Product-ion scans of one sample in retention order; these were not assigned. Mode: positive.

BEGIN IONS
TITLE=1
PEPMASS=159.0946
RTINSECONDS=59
97.0147 8
103.0441 7
106.9965 17
113.9682 7
114.0973 49
118.0455 6
118.0927 39
123.0397 7
125.0064 8
130.0703 13
132.0858 37
137.0705 6
142.0700 13
142.0891 10
142.1081 7
143.9874 7
146.0214 6
159.0948 100
END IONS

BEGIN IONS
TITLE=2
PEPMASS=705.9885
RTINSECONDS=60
224.0793 8
270.0241 12
378.0381 8
394.4457 11
406.9366 8
435.9839 7
448.1004 7
455.9842 16
549.0412 13
582.0107 11
601.9427 8
602.0172 30
622.0331 11
644.0045 100
644.9956 10
657.4092 8
665.9142 8
705.9781 41
END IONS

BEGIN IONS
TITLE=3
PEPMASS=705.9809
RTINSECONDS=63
156.9338 5
207.0026 5
226.9331 7
313.0969 5
316.7719 5
359.0103 4
441.7561 5
492.1090 5
521.9863 5
602.0236 27
641.0004 5
643.9318 9
644.0103 100
645.0150 11
654.6084 5
663.1591 6
694.7869 6
705.9801 50
END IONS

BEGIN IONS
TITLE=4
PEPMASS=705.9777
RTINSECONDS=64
102.9732 6
194.9586 7
263.0368 7
363.0779 6
377.0244 6
379.0364 9
418.0351 7
427.9120 6
582.0260 15
601.9725 8
602.0236 25
622.0464 6
623.0324 7
640.9601 7
644.0132 100
645.0060 22
685.9697 9
705.9765 71
END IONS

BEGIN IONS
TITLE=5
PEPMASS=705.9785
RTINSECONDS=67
144.0809 10
171.9458 9
254.9280 9
291.9286 10
352.9905 14
383.0314 10
487.6596 9
526.4866 10
542.0330 9
545.6345 10
562.0027 10
602.0224 34
606.7282 11
641.5048 11
644.0109 100
644.9982 17
704.2495 10
705.9807 73
END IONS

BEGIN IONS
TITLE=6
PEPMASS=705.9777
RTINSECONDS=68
86.1045 5
89.1151 4
113.0048 5
168.0741 5
246.9267 4
288.9182 5
519.9958 4
581.9949 6
602.0147 18
622.0279 7
631.3484 5
641.0060 5
643.9333 8
644.0109 100
644.1573 6
645.0108 15
646.0140 9
705.9839 49
END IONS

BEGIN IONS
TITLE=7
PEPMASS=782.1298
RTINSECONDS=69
116.0672 7
144.0842 100
161.0854 14
161.1106 55
162.0868 7
219.0074 8
280.0726 13
332.9873 7
416.0199 9
450.0936 11
474.5410 8
495.8956 8
522.6580 9
621.9966 7
622.0283 19
623.0301 8
680.4975 7
697.4255 10
END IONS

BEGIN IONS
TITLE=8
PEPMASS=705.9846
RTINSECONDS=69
299.1213 8
325.9709 9
366.3902 8
393.9621 12
464.1287 9
487.9454 7
536.5652 6
599.0154 11
602.0225 24
611.9814 9
622.0392 13
628.3770 7
643.9501 10
644.0120 100
645.0095 19
645.0604 12
673.3789 11
705.9858 44
END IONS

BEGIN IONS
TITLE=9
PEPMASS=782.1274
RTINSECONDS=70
143.0755 4
144.0840 100
145.0904 17
161.1114 93
162.1123 5
163.0258 5
197.0136 5
349.9596 5
367.1309 5
375.9769 4
380.1132 4
459.0947 6
540.0191 5
603.4796 5
622.0274 40
623.0294 5
739.9532 5
764.8859 6
END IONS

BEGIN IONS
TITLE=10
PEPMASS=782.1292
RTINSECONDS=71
115.0552 3
144.0843 99
145.0858 6
161.1097 100
162.1145 12
163.1100 4
274.9370 3
353.9166 3
454.0005 3
474.1175 3
580.1359 3
622.0195 24
643.9963 3
684.6906 3
721.7338 3
756.9304 4
757.0030 3
END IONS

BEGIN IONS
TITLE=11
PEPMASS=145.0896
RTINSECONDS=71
84.9639 17
99.0483 12
105.0620 12
117.0770 16
117.9855 13
121.0381 17
122.0234 53
143.0773 40
145.0880 100
END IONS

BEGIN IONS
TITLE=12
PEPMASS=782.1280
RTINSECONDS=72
144.0838 72
145.0867 12
161.1113 100
162.1141 10
165.1158 3
256.9070 3
477.9934 4
556.7360 3
622.0279 32
END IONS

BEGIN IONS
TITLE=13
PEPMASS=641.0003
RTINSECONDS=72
204.9687 10
228.9058 8
260.0042 8
288.9316 12
348.9899 8
393.9756 12
409.9288 8
465.0000 9
501.9935 8
522.0110 9
542.0015 13
577.5943 9
582.0255 21
601.9624 13
602.0184 52
603.0280 18
619.9822 9
641.0056 100
END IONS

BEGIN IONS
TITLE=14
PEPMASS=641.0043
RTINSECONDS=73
167.0238 5
230.1109 5
242.9429 5
244.9292 9
329.0085 5
332.9334 5
354.0142 6
393.9701 5
436.0794 5
455.9906 8
518.0029 6
542.0142 7
575.0750 5
582.0054 8
599.9086 5
602.0204 29
603.0261 5
641.0058 100
END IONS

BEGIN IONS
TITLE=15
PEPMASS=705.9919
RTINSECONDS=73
208.9249 5
235.0526 5
297.9891 5
320.0115 8
338.0251 8
347.0396 8
348.0505 7
357.0819 6
418.0321 5
511.9547 5
546.6126 5
582.0023 9
601.9727 7
602.0275 37
622.0208 12
644.0143 100
645.0106 13
705.9858 55
END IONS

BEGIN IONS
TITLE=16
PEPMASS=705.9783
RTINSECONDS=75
84.9648 7
247.9439 5
248.9295 5
299.9897 5
339.9819 5
391.9825 4
446.9410 5
472.0465 5
488.5052 4
582.0285 5
602.0363 32
622.0266 5
641.0025 8
642.0069 9
644.0079 100
645.0108 20
646.0128 6
705.9803 88
END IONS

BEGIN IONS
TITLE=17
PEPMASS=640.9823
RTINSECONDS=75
204.9806 18
229.9261 16
247.9332 21
294.9530 24
303.8601 16
317.9995 18
330.9200 16
373.9614 16
393.9843 25
394.9713 17
455.9831 18
540.0060 16
541.9847 21
558.9193 16
582.0296 24
583.0223 23
602.0176 100
631.9999 16
END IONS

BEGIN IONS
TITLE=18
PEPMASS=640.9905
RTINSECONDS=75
150.0734 15
245.9471 15
257.9020 14
266.9236 14
268.9184 15
272.0139 22
281.0124 13
287.9369 13
390.4305 15
414.9619 17
422.0760 13
541.9962 21
549.8591 13
569.2869 16
582.0080 22
602.0228 100
603.0311 22
637.9834 16
END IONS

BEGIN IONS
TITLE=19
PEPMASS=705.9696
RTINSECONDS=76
159.0022 5
204.0915 5
247.9292 6
265.9518 5
335.0817 6
392.9229 7
415.9810 7
436.0289 6
455.9897 6
518.0235 6
522.0100 8
571.4338 5
583.0197 5
602.0256 26
622.0207 7
644.0061 100
645.0145 18
685.9850 6
END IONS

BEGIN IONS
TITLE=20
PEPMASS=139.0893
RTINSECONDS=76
95.0591 11
96.9439 12
116.9701 28
117.9708 7
124.0684 6
139.0922 100
END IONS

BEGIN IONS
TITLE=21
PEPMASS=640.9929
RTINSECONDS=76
190.9693 9
197.0625 9
271.8554 8
309.0467 7
309.9527 8
329.9047 8
394.4406 7
417.5067 10
459.9807 6
498.2525 7
517.9977 12
519.9948 7
541.9933 12
561.6558 10
562.0076 19
582.0504 7
602.0253 100
603.0429 10
END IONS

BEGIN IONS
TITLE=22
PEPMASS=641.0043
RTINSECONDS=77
210.9270 4
224.9318 4
252.9278 4
254.9314 5
265.9392 3
296.9594 4
312.9456 3
361.9980 4
393.9684 4
538.0200 4
542.0039 4
582.0132 8
583.0258 4
587.8940 4
602.0199 30
603.0276 8
637.9921 4
641.0069 100
END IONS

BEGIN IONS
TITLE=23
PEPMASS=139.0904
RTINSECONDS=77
96.0833 12
114.9528 8
116.9700 7
124.0671 8
139.0905 100
END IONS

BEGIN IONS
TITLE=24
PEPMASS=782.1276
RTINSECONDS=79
144.0852 100
145.0859 10
161.1105 98
162.1153 16
621.9302 6
622.0274 29
623.0398 4
END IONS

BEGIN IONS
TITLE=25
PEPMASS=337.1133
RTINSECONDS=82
127.0098 94
136.0400 87
162.9967 78
185.0169 62
186.9356 69
188.0392 56
196.0804 53
206.1206 69
210.0465 56
214.9240 100
246.9823 69
257.9309 59
294.8923 72
302.1213 53
303.2362 50
313.0340 53
331.9828 56
END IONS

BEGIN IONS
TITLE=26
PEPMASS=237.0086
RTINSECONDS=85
96.9505 29
113.0581 36
135.0926 21
165.0316 30
166.0871 31
168.9988 22
183.0360 47
184.0483 24
186.0561 25
187.9969 22
195.0001 35
197.9708 30
201.0452 24
203.0145 29
209.0202 30
215.0246 26
219.0526 24
227.0267 100
END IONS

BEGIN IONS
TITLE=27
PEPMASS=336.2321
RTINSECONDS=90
107.0540 14
148.1001 8
156.0023 9
183.9883 8
187.1109 6
205.1365 11
206.0843 7
206.1206 57
238.0401 8
249.0982 7
250.9456 10
252.7251 8
286.0622 10
330.9762 7
331.2356 8
332.2384 8
334.1314 7
336.2313 100
END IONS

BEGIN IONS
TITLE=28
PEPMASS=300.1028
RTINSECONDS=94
92.0517 6
120.0547 4
134.0638 30
135.0707 4
162.0721 8
198.0260 85
199.0302 7
208.0530 4
209.0053 4
215.0495 6
256.0703 12
257.2496 4
258.0461 6
271.1009 4
275.1184 4
282.0315 4
288.1888 4
300.1022 100
END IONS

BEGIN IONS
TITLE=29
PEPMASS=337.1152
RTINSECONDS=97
107.0556 23
123.0498 17
134.0336 15
156.0730 24
173.0150 15
173.0966 15
203.0225 17
204.1324 17
206.1200 100
207.0881 15
220.0341 34
234.0131 20
247.9982 18
273.0214 20
282.0344 32
286.0231 15
335.0554 15
335.2174 20
END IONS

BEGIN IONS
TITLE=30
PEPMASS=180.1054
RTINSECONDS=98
83.1075 5
104.0591 7
111.9737 12
121.0702 100
122.0698 8
138.0994 15
143.9785 7
152.9599 7
162.0607 6
163.0276 7
166.0864 9
167.0037 11
175.0023 7
180.1069 32
END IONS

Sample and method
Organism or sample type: Homo sapiens
MS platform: impact
Sample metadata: extract: ethanol-water (9:1); clinical group: healthy; material: feces; method: C18 reverse phase, ESI positive, Maxis Impact HD; time: day 14
Project: Malawi Legume Study
Repository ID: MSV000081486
